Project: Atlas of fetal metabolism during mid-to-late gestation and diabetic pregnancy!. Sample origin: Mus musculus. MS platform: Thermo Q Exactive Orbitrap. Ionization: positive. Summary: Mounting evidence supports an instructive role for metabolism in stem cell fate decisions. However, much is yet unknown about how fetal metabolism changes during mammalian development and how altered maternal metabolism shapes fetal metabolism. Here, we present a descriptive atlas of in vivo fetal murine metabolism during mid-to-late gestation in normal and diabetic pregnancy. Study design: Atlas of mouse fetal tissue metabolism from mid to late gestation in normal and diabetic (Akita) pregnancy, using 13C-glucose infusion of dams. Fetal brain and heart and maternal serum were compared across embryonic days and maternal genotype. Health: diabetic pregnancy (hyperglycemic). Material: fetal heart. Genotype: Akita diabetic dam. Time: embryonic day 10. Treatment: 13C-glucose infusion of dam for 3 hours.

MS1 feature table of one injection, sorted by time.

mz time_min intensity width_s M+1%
380.171 12.33 5.5e3 27 -
147.131 12.39 1.9e5 24 5
148.110 12.39 1.7e5 27 4
147.095 12.39 1.3e5 17 19
173.109 12.39 9.0e4 31 -
147.117 12.39 8.0e4 27 -
212.064 12.39 6.5e4 17 -
315.187 12.39 5.0e4 20 -
147.125 12.39 4.4e4 24 -
251.135 12.39 3.1e4 38 -
147.067 12.39 3.1e4 31 -
147.097 12.39 2.9e4 27 -
210.108 12.39 2.2e4 31 -
332.185 12.39 1.5e4 324 -
271.086 12.39 1.5e4 34 -
112.076 12.39 1.5e4 34 -
207.051 12.39 1.5e4 27 -
477.270 12.39 1.4e4 17 -
293.067 12.39 1.2e4 31 -
429.141 12.39 1.2e4 20 -
185.154 12.39 1.1e4 207 -
317.075 12.39 1.1e4 31 -
402.164 12.39 1.0e4 21 -
299.258 12.39 9.8e3 65 -
129.066 12.39 9.5e3 65 -
128.082 12.39 8.7e3 340 -
287.058 12.39 8.1e3 31 -
211.848 12.39 7.7e3 41 -
159.124 12.39 7.7e3 293 -
169.118 12.39 7.3e3 17 -
111.081 12.39 6.7e3 403 -
115.095 12.39 6.4e3 31 -
80.050 12.39 6.2e3 41 -
147.161 12.45 7.6e4 20 -
147.102 12.45 3.4e4 27 -
147.122 12.45 2.8e4 27 -
261.106 12.45 1.7e4 34 -
239.098 12.45 1.4e4 41 -
283.036 12.45 1.2e4 31 -
128.107 12.45 7.9e3 435 -
204.160 12.45 7.6e3 72 -
211.169 12.45 7.5e3 306 -
353.206 12.45 6.8e3 34 -
220.177 12.45 6.3e3 276 -
152.071 12.45 5.9e3 44 -
94.066 12.45 5.8e3 218 -
111.117 12.45 5.5e3 20 -
246.181 12.50 1.6e5 24 13
147.159 12.50 7.4e4 34 -
174.124 12.50 3.8e4 20 -
212.075 12.50 3.0e4 44 -
147.087 12.50 2.0e4 38 -
195.091 12.50 1.8e4 34 -
426.240 12.50 1.2e4 55 -
297.082 12.50 1.1e4 34 -
251.160 12.50 9.9e3 14 -
325.143 12.50 8.8e3 145 -
113.060 12.50 8.8e3 496 -
138.066 12.50 8.2e3 44 -
536.164 12.50 8.1e3 309 -
225.052 12.50 8.1e3 34 -
291.079 12.50 8.1e3 31 -
347.074 12.50 7.8e3 24 -
174.149 12.50 7.6e3 395 -
161.092 12.50 7.6e3 34 -
229.074 12.50 7.4e3 27 -
100.040 12.50 7.0e3 415 -
249.067 12.50 6.8e3 37 -
684.342 12.50 6.6e3 48 -
213.131 12.50 6.3e3 27 -
447.346 12.50 5.9e3 72 -
371.045 12.50 5.8e3 31 -
260.109 12.56 7.8e3 27 -
318.067 12.56 6.0e3 14 -
322.076 12.62 8.0e4 17 15
212.105 12.62 6.8e4 312 -
344.058 12.62 2.2e4 17 -
142.026 12.62 5.8e3 86 -
212.064 12.67 4.7e4 20 -
157.170 12.67 2.3e4 75 -
175.109 12.73 4.4e4 31 -
175.059 12.73 3.2e4 34 -
110.060 12.73 5.3e3 177 -
180.159 12.79 2.1e4 578 -
238.091 12.79 1.3e4 145 -
285.180 12.79 7.7e3 55 -
232.154 12.79 5.1e3 51 -
175.143 12.84 7.3e4 20 -
175.125 12.84 4.2e4 37 -
175.129 12.84 2.9e4 30 -
70.065 12.84 1.8e4 30 -
273.253 12.84 1.0e4 27 -
75.056 12.84 9.7e3 34 -
297.159 12.84 7.3e3 94 -
164.136 12.84 5.9e3 38 -
137.025 12.84 5.5e3 40 -
286.212 12.84 5.4e3 24 -
237.123 12.84 5.2e3 52 -
182.117 12.84 5.1e3 48 -
246.170 12.84 4.8e3 41 -
197.101 12.90 1.8e5 27 7
176.116 12.90 1.7e5 30 4
284.196 12.90 1.2e5 37 18
158.092 12.90 6.0e4 27 -
219.083 12.90 4.9e4 27 -
386.206 12.90 3.9e4 27 -
219.108 12.90 3.6e4 27 -
295.077 12.90 3.4e4 27 -
201.116 12.90 3.3e4 24 -
428.275 12.90 2.1e4 30 -
152.128 12.90 2.0e4 584 -
238.114 12.90 1.9e4 30 -
317.059 12.90 1.5e4 24 -
130.098 12.90 1.2e4 30 -
349.230 12.90 1.1e4 13 -
235.098 12.90 1.1e4 24 -
289.112 12.90 1.1e4 24 -
179.090 12.90 9.7e3 27 -
200.119 12.90 9.4e3 24 -
237.081 12.90 9.2e3 20 -
169.086 12.90 7.6e3 309 -
183.138 12.90 7.0e3 354 -
178.986 12.90 6.9e3 166 -
279.093 12.90 6.6e3 201 -
171.088 12.90 6.6e3 214 -
186.185 12.90 5.3e3 135 -
280.175 12.90 5.3e3 24 -
175.150 12.96 3.1e4 20 -
175.103 12.96 2.6e4 30 -
175.138 12.96 1.9e4 17 -
254.092 12.96 1.4e4 27 -
212.121 12.96 1.2e4 94 -
175.131 12.96 1.1e4 30 -
213.075 12.96 1.1e4 20 -
339.264 12.96 9.3e3 41 -
358.233 12.96 8.2e3 27 -
240.170 12.96 7.0e3 295 -
212.951 12.96 6.2e3 59 -
198.007 12.96 5.4e3 58 -
388.341 12.96 4.8e3 44 -
187.108 13.01 7.9e3 298 -
228.145 13.01 7.5e3 13 -
245.149 13.01 6.3e3 73 -
170.129 13.01 4.9e3 24 -
212.130 13.07 6.5e4 17 -
175.146 13.07 5.7e4 24 -
137.071 13.07 3.1e4 41 -
175.086 13.07 2.4e4 30 -
196.118 13.07 8.0e3 319 -
124.041 13.07 5.8e3 63 -
175.136 13.13 8.7e3 14 -
202.957 13.13 7.3e3 111 -
150.996 13.13 6.8e3 80 -
167.047 13.13 5.9e3 145 -
278.211 13.13 5.5e3 83 -
216.017 13.18 8.4e3 14 -
255.097 13.24 1.6e4 45 -
212.127 13.30 5.5e4 31 -
336.914 13.30 7.5e3 24 -
193.002 13.35 6.3e3 268 -
286.201 13.41 4.9e3 52 -
201.148 13.48 5.0e3 177 -
280.263 13.53 1.7e5 14 17
282.279 13.53 1.4e5 14 21
404.206 13.53 2.5e4 18 -
212.070 13.53 1.4e4 25 -
299.305 13.53 1.1e4 39 -
387.179 13.53 1.1e4 66 -
211.117 13.53 7.5e3 25 -
190.132 13.53 7.0e3 18 -
184.966 13.53 5.8e3 97 -
144.113 13.53 5.3e3 21 -
332.149 13.53 5.0e3 59 -
179.010 13.53 4.9e3 35 -
157.080 13.53 4.8e3 25 -
246.922 13.59 8.8e3 128 -
118.073 13.65 6.7e3 32 -
242.950 13.65 6.5e3 60 -
166.144 13.65 5.2e3 118 -
201.112 13.71 8.6e3 275 -
212.015 13.83 2.9e4 18 -
212.130 13.89 6.3e4 39 -
212.176 13.89 3.9e4 14 -
212.057 13.89 3.4e4 67 -
212.053 13.94 2.5e4 67 -
270.181 13.94 1.3e4 42 -
473.975 13.94 1.1e4 24 -
306.852 13.94 9.8e3 24 -
205.004 13.94 6.3e3 244 -
257.932 14.00 3.4e5 24 -
274.959 14.00 1.1e5 24 -
262.888 14.00 9.8e4 24 -
279.914 14.00 5.3e4 24 -
284.870 14.00 4.1e4 24 -
212.179 14.00 2.4e4 25 21
469.020 14.00 1.6e4 24 -
243.137 14.00 1.6e4 53 -
325.896 14.00 1.4e4 24 -
320.927 14.00 8.8e3 60 -
124.041 14.00 6.7e3 80 -
514.857 14.00 6.5e3 14 -
259.937 14.00 6.5e3 18 -
316.928 14.00 6.4e3 21 -
344.928 14.00 5.9e3 14 -
300.843 14.06 7.9e3 18 -
176.961 14.06 5.8e3 238 -
366.910 14.06 5.6e3 21 -
104.059 14.06 5.6e3 241 -
174.076 14.06 5.0e3 84 -
212.046 14.12 9.3e3 49 -
172.110 14.12 5.1e3 60 -
286.201 14.12 4.8e3 66 -
300.983 14.18 8.7e3 180 -
210.113 14.18 5.1e3 35 -
237.123 14.30 5.4e3 46 -
337.898 14.35 1.9e5 28 -
354.925 14.35 1.4e5 25 -
342.854 14.35 4.9e4 28 -
364.836 14.35 3.4e4 28 -
548.986 14.35 8.3e3 21 -
92.071 14.35 8.0e3 289 -
553.941 14.35 7.1e3 14 -
405.850 14.35 6.1e3 18 -
316.960 14.35 5.6e3 166 -
212.063 14.41 6.6e4 59 -
359.880 14.41 4.7e4 28 -
212.123 14.41 1.4e4 24 -
400.894 14.41 1.4e4 28 -
386.817 14.41 1.1e4 24 -
214.180 14.41 7.4e3 371 -
220.133 14.47 5.5e3 153 -
131.082 14.47 5.1e3 73 -
227.139 14.47 4.8e3 111 -
297.916 14.53 7.4e3 231 -
212.060 14.59 6.7e4 17 -
242.999 14.59 1.9e4 248 -
260.010 14.59 1.4e4 278 -
152.070 14.64 5.0e3 80 -
212.012 14.76 4.7e4 105 -
203.006 14.76 4.4e4 275 -
218.984 14.76 3.2e4 282 -
212.075 14.76 2.0e4 48 -
212.050 14.76 1.3e4 55 -
118.050 14.76 6.0e3 302 -
212.131 14.81 5.3e4 45 10
434.891 14.81 3.0e4 24 -
417.865 14.81 1.5e4 24 -
439.847 14.81 9.6e3 24 -
183.975 14.81 9.5e3 285 -
497.887 14.81 8.9e3 24 -
165.070 14.81 6.1e3 295 -
212.128 14.87 7.2e4 48 8
212.016 14.87 1.9e4 28 -
456.858 14.87 5.0e3 34 -
322.965 14.87 5.0e3 107 -
240.925 14.93 1.8e4 255 -
246.243 14.93 5.5e3 20 -
103.087 14.98 6.0e3 285 -
284.888 14.98 5.1e3 52 -
262.906 15.04 1.8e4 265 -
125.038 15.04 1.0e4 333 -
303.920 15.04 7.4e3 202 -
258.976 15.04 4.8e3 62 -
452.012 15.10 5.0e3 38 -
451.999 15.10 4.9e3 52 -
124.041 15.16 7.8e3 51 -
115.095 15.16 6.6e3 272 -
111.117 15.16 5.3e3 38 -
394.188 15.16 4.9e3 58 -
212.072 15.22 2.2e4 52 -
165.067 15.22 1.4e4 319 -
158.922 15.22 1.2e4 268 -
204.008 15.22 6.2e3 153 -
280.983 15.22 5.8e3 45 -
218.102 15.22 5.6e3 72 -
217.950 15.27 3.2e4 268 -
244.033 15.27 1.1e4 255 -
340.041 15.27 5.7e3 35 -
143.048 15.27 5.3e3 129 -
423.182 15.33 6.2e3 223 -
384.220 15.33 5.8e3 305 -
137.025 15.33 5.5e3 169 -
145.108 15.39 2.5e4 38 -
104.082 15.39 1.8e4 44 -
141.955 15.39 8.6e3 14 -
227.200 15.39 5.0e3 139 -
354.023 15.50 8.8e3 212 -
212.120 15.50 7.8e3 24 -
275.949 15.50 6.4e3 153 -
212.061 15.56 6.8e4 143 -
141.051 15.56 3.2e4 299 -
130.098 15.56 1.0e4 58 -
370.000 15.56 6.4e3 188 -
198.943 15.56 5.7e3 116 -
298.915 15.56 5.1e3 27 -
353.206 15.62 6.0e3 241 -
259.963 15.62 5.0e3 55 -
164.067 15.67 1.2e5 399 -
223.954 15.67 2.4e4 244 -
275.091 15.67 2.2e4 237 -
162.070 15.67 9.2e3 212 -
277.967 15.67 8.2e3 223 -
376.004 15.67 6.3e3 170 -
137.081 15.67 5.9e3 92 -
382.200 15.67 5.5e3 185 -
255.232 15.67 5.1e3 65 -
139.018 15.73 1.2e5 485 5
123.040 15.73 7.7e4 364 -
257.149 15.73 2.4e4 247 -
201.973 15.73 1.9e4 265 -
166.064 15.73 1.8e4 305 -
120.102 15.73 1.7e4 184 -
256.227 15.73 5.4e3 48 -
212.177 15.78 3.0e4 37 -
315.158 15.78 2.8e4 223 -
212.137 15.78 2.3e4 44 -
253.967 15.78 1.3e4 174 -
163.075 15.78 6.9e3 412 -
175.990 15.84 1.4e4 202 -
331.002 15.84 5.9e3 102 -
259.956 15.84 5.3e3 133 -
198.017 15.84 5.2e3 122 -
451.999 15.90 5.7e3 81 -
118.082 15.90 5.1e3 117 -
137.132 15.96 6.1e3 302 -
392.287 15.96 5.8e3 150 -
212.131 16.02 5.6e4 27 -
212.115 16.07 2.4e4 72 -
212.072 16.07 2.0e4 58 -
180.904 16.07 9.4e3 212 -
173.136 16.07 8.4e3 388 -
180.086 16.07 6.8e3 268 -
445.164 16.07 6.8e3 163 -
204.160 16.07 6.3e3 268 -
279.093 16.07 5.7e3 91 -
244.227 16.07 4.9e3 31 -
174.001 16.13 1.1e4 177 -
120.024 16.13 9.2e3 181 -
124.041 16.13 8.2e3 54 -
376.891 16.13 6.8e3 163 -
314.179 16.13 5.3e3 221 -
212.058 16.19 5.3e4 24 -
197.009 16.19 1.0e4 212 -
221.971 16.19 8.8e3 188 -
300.923 16.19 5.7e3 98 -
101.060 16.19 5.1e3 41 -
212.127 16.24 6.1e4 17 -
250.994 16.24 1.1e4 153 -
331.944 16.24 6.0e3 160 -
189.123 16.24 5.5e3 163 -
240.048 16.24 5.0e3 102 -
299.948 16.30 1.0e4 233 -
179.010 16.30 6.8e3 191 -
232.190 16.30 6.1e3 295 -
102.067 16.30 6.1e3 24 -
250.051 16.36 4.4e4 198 -
199.990 16.36 1.8e4 240 -
163.033 16.36 1.7e4 251 -
212.120 16.36 1.0e4 102 -
154.990 16.36 8.1e3 180 -
316.284 16.36 5.5e3 20 -
143.048 16.36 5.1e3 81 -
212.178 16.41 3.7e4 41 -
220.925 16.41 1.3e4 240 -
242.157 16.41 7.6e3 319 -
102.013 16.41 6.5e3 180 -
200.201 16.41 5.7e3 302 -
282.972 16.41 5.3e3 20 -
258.119 16.47 6.7e4 51 14
212.130 16.47 6.4e4 88 -
198.001 16.47 2.4e4 198 -
290.034 16.47 1.6e4 194 -
297.960 16.47 1.5e4 219 -
221.017 16.47 1.4e4 237 -
274.993 16.47 1.0e4 167 -
300.194 16.47 7.0e3 108 -
143.070 16.47 6.4e3 285 -
111.117 16.53 5.6e3 24 -
233.967 16.53 4.8e3 47 -
193.095 16.58 3.6e4 254 -
354.035 16.58 2.5e4 237 -
274.057 16.58 1.9e4 209 -
291.068 16.58 1.9e4 226 -
294.056 16.64 1.0e4 156 -
271.090 16.64 7.7e3 191 -
203.993 16.64 6.1e3 133 -
213.133 16.64 5.2e3 54 -
394.188 16.64 4.9e3 47 -
143.040 16.69 1.2e5 233 5
97.992 16.69 2.6e4 425 -
245.020 16.69 8.9e3 160 -
180.003 16.69 7.8e3 139 -
216.048 16.69 6.3e3 163 -
199.980 16.69 5.5e3 91 -
82.014 16.69 5.0e3 44 -
197.017 16.75 4.9e4 191 -
157.028 16.75 1.0e4 389 -
156.990 16.75 9.0e3 219 -
404.206 16.75 7.8e3 75 -
124.041 16.75 7.3e3 41 -
